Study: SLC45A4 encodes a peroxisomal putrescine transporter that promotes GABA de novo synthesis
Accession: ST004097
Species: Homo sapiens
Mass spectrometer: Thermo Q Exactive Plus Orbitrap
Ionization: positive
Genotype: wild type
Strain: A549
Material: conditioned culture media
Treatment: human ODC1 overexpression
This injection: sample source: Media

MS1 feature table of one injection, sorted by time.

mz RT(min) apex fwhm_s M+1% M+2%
129.102 5.92 1.9e5 20 - -
327.133 5.92 7.7e4 6 - -
181.139 5.92 6.4e4 12 - -
174.113 5.92 5.4e4 21 - -
96.056 5.92 5.0e4 11 - -
182.081 5.92 4.9e4 5 - -
975.381 5.92 4.6e4 2 - -
343.115 5.92 4.5e4 3 - -
305.158 5.92 4.4e4 4 - -
258.065 5.93 1.1e5 8 - -
384.263 5.93 6.7e4 6 - -
520.333 5.93 5.9e4 19 - -
377.129 5.93 5.7e4 3 - -
177.112 5.93 4.9e4 12 - -
261.223 5.93 4.6e4 5 - -
94.066 5.93 4.5e4 7 - -
149.081 5.94 8.4e4 40 - -
396.166 5.94 8.0e4 6 - -
759.266 5.94 7.4e4 6 - -
335.181 5.94 6.8e4 13 - -
257.179 5.94 6.1e4 14 - -
282.191 5.94 5.8e4 9 - -
416.285 5.94 5.5e4 3 - -
145.134 5.94 5.4e4 42 - -
636.416 5.94 5.3e4 4 - -
235.118 5.94 5.0e4 13 - -
297.021 5.94 4.5e4 4 - -
521.169 5.94 1.6e5 7 - -
135.176 5.94 1.3e5 27 - -
535.120 5.94 1.3e5 5 - -
358.207 5.94 1.0e5 11 - -
336.052 5.94 9.7e4 9 - -
348.111 5.94 9.2e4 6 - -
150.190 5.94 6.1e4 27 - -
562.343 5.94 5.6e4 15 - -
441.151 5.94 5.4e4 4 - -
395.182 5.94 5.0e4 4 - -
457.116 5.94 4.7e4 5 - -
226.144 5.94 4.2e4 3 - -
202.994 5.95 1.6e5 50 - -
270.155 5.95 1.4e5 13 - -
198.097 5.95 1.4e5 12 - -
392.171 5.95 9.3e4 8 - -
188.128 5.95 5.9e4 5 - -
162.112 5.95 5.8e4 8 - -
367.175 5.95 5.1e4 4 - -
459.304 5.95 5.0e4 3 - -
159.113 5.95 4.7e4 26 - -
338.048 5.95 4.6e4 4 - -
277.212 5.95 7.7e4 5 - -
103.131 5.95 7.4e4 45 - -
239.226 5.95 7.3e4 6 - -
240.028 5.95 6.4e4 15 - -
222.113 5.95 5.8e4 15 - -
296.171 5.95 4.8e4 8 - -
133.086 5.96 1.4e5 253 - -
113.108 5.96 1.2e5 51 - -
116.107 5.96 8.2e4 20 - -
146.081 5.96 5.4e4 13 - -
182.102 5.96 5.3e4 5 - -
327.153 5.96 5.1e4 2 - -
244.190 5.96 4.9e4 7 - -
267.144 5.96 4.8e4 8 - -
282.118 5.96 4.7e4 4 - -
170.137 5.96 4.6e4 9 - -
128.071 5.96 4.2e4 3 - -
263.092 5.96 2.0e5 6 - -
176.997 5.96 1.4e5 45 - -
295.025 5.96 1.0e5 9 - -
158.165 5.96 9.9e4 29 - -
372.223 5.96 9.5e4 13 - -
382.139 5.96 9.2e4 6 - -
253.128 5.96 7.2e4 13 - -
103.087 5.96 5.6e4 10 - -
263.061 5.97 1.5e5 12 - -
209.102 5.97 1.4e5 13 - -
144.040 5.97 1.3e5 9 - -
298.186 5.97 9.1e4 15 - -
157.170 5.97 7.1e4 49 - -
141.983 5.97 6.5e4 15 - -
606.369 5.97 5.5e4 8 - -
380.254 5.97 4.8e4 7 - -
460.275 5.97 4.2e4 6 - -
339.060 5.97 7.4e4 12 - -
159.970 5.97 5.7e4 17 - -
182.139 5.97 5.4e4 9 - -
226.165 5.97 5.4e4 81 - -
141.066 5.97 4.8e4 17 - -
240.152 5.97 4.5e4 8 - -
194.154 5.97 4.0e4 3 - -
213.153 5.97 4.0e4 7 - -
386.238 5.97 3.8e4 4 - -
141.041 5.98 1.1e5 9 - -
459.102 5.98 7.8e4 9 - -
416.249 5.98 6.3e4 16 - -
143.056 5.98 6.3e4 10 - -
178.107 5.98 6.1e4 48 - -
145.097 5.98 5.6e4 17 - -
123.085 5.98 5.3e4 8 - -
183.051 5.98 5.2e4 9 - -
584.356 5.98 5.2e4 6 - -
240.180 5.98 5.0e4 7 - -
296.100 5.98 4.9e4 8 - -
158.096 5.98 4.9e4 8 - -
310.222 5.98 4.6e4 6 - -
359.056 5.98 4.4e4 7 - -
327.142 5.98 3.9e4 3 - -
115.062 5.98 6.9e4 18 - -
203.068 5.98 5.5e4 9 - -
304.284 5.98 4.5e4 5 - -
227.089 5.98 4.4e4 6 - -
192.123 5.98 4.4e4 12 - -
221.140 5.99 1.4e5 16 - -
134.118 5.99 5.7e4 7 - -
185.165 5.99 4.1e4 2 - -
213.160 5.99 4.1e4 6 - -
234.170 5.99 7.5e4 17 - -
117.030 5.99 5.0e4 8 - -
332.183 5.99 4.2e4 4 - -
172.097 5.99 4.2e4 3 - -
160.097 5.99 4.2e4 8 - -
244.079 5.99 4.2e4 3 - -
180.095 5.99 4.1e4 6 - -
157.974 6.00 1.3e5 49 - -
158.067 6.00 6.0e4 9 - -
140.057 6.00 5.8e4 7 - -
238.165 6.00 5.0e4 5 - -
592.390 6.00 4.4e4 8 - -
210.097 6.00 4.4e4 7 - -
297.217 6.00 4.3e4 6 - -
227.991 6.00 3.9e4 5 - -
144.066 6.00 3.9e4 5 - -
146.092 6.00 3.9e4 5 - -
314.181 6.01 1.5e5 12 - -
320.065 6.01 1.3e5 10 - -
230.079 6.01 1.2e5 14 - -
184.045 6.01 1.0e5 45 - -
180.087 6.01 8.0e4 17 - -
89.054 6.01 6.7e4 10 - -
518.317 6.01 5.9e4 8 - -
193.002 6.01 5.8e4 8 - -
204.052 6.01 5.4e4 13 - -
116.046 6.01 4.9e4 9 - -
224.149 6.01 4.6e4 9 - -
140.045 6.01 4.3e4 3 - -
155.081 6.01 4.2e4 4 - -
95.024 6.01 4.2e4 4 - -
202.084 6.01 1.5e5 14 - -
100.051 6.01 5.9e4 52 - -
130.061 6.01 5.9e4 11 - -
119.086 6.01 4.9e4 4 - -
153.102 6.01 4.6e4 8 - -
206.067 6.01 4.4e4 5 - -
250.057 6.01 4.2e4 3 - -
139.061 6.02 2.1e5 59 - -
186.062 6.02 1.5e5 11 - -
169.126 6.02 6.2e4 78 - -
195.113 6.02 6.0e4 12 - -
200.128 6.02 5.8e4 9 - -
168.102 6.02 5.2e4 19 - -
202.144 6.02 4.8e4 5 - -
253.044 6.02 1.0e5 6 - -
197.968 6.02 8.5e4 6 - -
90.055 6.02 8.1e4 12 - -
162.076 6.02 6.4e4 11 - -
178.881 6.02 6.2e4 7 - -
212.164 6.02 6.0e4 5 - -
267.144 6.02 4.1e4 4 - -
182.081 6.02 4.1e4 3 - -
180.049 6.03 1.1e5 3 - -
385.090 6.03 5.4e4 6 - -
113.046 6.03 5.4e4 11 - -
264.060 6.03 4.1e4 3 - -
247.034 6.03 4.0e4 2 - -
111.017 6.03 1.1e5 6 - -
220.044 6.03 8.4e4 5 - -
249.049 6.03 4.8e4 4 - -
120.056 6.03 4.0e4 9 - -
224.186 6.03 4.0e4 7 - -
257.100 6.04 2.2e5 9 - -
205.033 6.04 1.0e5 6 - -
205.068 6.04 4.7e4 9 - -
149.956 6.04 4.7e4 2 - -
230.989 6.04 4.2e4 2 - -
187.058 6.05 8.6e4 10 - -
182.978 6.05 8.4e4 4 - -
203.934 6.05 6.9e4 4 - -
254.005 6.05 6.7e4 3 - -
301.021 6.05 6.3e4 4 - -
178.022 6.05 6.0e4 5 - -
368.048 6.05 4.3e4 2 - -
392.287 6.05 4.0e4 5 - -
231.084 6.05 1.7e5 6 - -
153.206 6.06 2.1e5 28 - -
323.062 6.06 6.1e4 3 - -
275.110 6.07 1.7e5 4 - -
319.136 6.07 7.5e4 3 - -
224.881 6.07 5.8e4 2 - -
239.947 6.07 5.5e4 3 - -
241.973 6.07 9.7e4 4 - -
